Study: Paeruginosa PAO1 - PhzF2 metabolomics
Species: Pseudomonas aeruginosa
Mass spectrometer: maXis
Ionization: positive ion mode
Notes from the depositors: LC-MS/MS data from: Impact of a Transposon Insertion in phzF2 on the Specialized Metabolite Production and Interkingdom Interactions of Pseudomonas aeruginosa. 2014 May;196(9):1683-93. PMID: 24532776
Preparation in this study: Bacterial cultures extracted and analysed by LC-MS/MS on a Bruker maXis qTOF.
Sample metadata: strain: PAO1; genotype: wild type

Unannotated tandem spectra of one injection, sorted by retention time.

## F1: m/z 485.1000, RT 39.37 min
strong (>30%): 482.231 301.059 300.063 299.065 284.043 283.050 282.056 227.038 225.058 224.062 223.066
medium (5-30%): 441.283 303.052 302.059 281.045 230.043 226.053 208.031

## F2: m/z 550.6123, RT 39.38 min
strong (>30%): 486.115 485.115
medium (5-30%): 547.385 521.304 487.114 408.262 394.886 377.282 363.251 344.130 341.322 298.345 226.953 213.011 211.097 209.049 139.118 129.991

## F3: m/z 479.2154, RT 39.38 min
strong (>30%): 300.062 299.062 281.053 225.044 224.066 223.064 207.033
medium (5-30%): 477.322 357.066 355.070 301.058 297.082 285.010 282.053 267.000 227.039 226.045 149.044

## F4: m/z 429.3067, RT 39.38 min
strong (>30%): 158.965
medium (5-30%): 427.291 312.306 309.280 245.987 226.954 151.045 149.043 148.049 145.065 134.048 133.050 124.074 123.035 90.976

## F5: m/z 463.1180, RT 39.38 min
strong (>30%): 299.061 281.053 225.045 224.063 223.064
medium (5-30%): 341.018 301.059 300.066 285.009 283.051 282.055 266.997 227.040 226.044 208.034 207.033 167.055 149.046

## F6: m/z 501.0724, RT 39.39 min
strong (>30%): 226.950 158.964
medium (5-30%): 499.349 437.237 435.213 259.166 240.109 231.061 227.958 197.998 185.125 171.012 159.969 155.000 137.011 121.013 90.976

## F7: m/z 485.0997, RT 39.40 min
strong (>30%): 483.227 482.227 357.065 349.186 303.058 301.059 300.063 299.060 283.043 227.045 226.042 225.058 223.062 209.031
medium (5-30%): 483.271 483.144 282.041 224.066

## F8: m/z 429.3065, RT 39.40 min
strong (>30%): 158.963
medium (5-30%): 427.351 427.305 421.371 311.292 226.952 189.104 149.045 134.050 90.976
weak (<5%): 324.342 245.008 185.025

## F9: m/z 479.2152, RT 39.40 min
strong (>30%): 299.061 225.044 223.064
medium (5-30%): 359.027 355.068 301.057 300.062 285.011 282.047 281.053 268.980 268.007 226.045 224.064 208.035 207.034 167.055 149.045

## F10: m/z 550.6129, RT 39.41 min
strong (>30%): 486.111 485.110
medium (5-30%): 548.890 548.556 547.392 487.114 481.303 481.261 453.419 363.262 325.241 298.351 279.133 270.193 229.079 226.948 211.041 209.057

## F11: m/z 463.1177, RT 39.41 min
strong (>30%): 300.065 299.063 281.051 225.042 223.065
medium (5-30%): 355.072 301.062 287.008 285.005 283.038 282.052 227.046 227.023 226.043 224.064 207.032 167.055 158.963

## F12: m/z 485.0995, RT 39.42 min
strong (>30%): 483.261 482.263 482.222 357.072 349.185 343.264 301.056 300.071 299.062 287.022 283.050 226.043 225.060 223.078 210.039 209.031 169.056 147.069
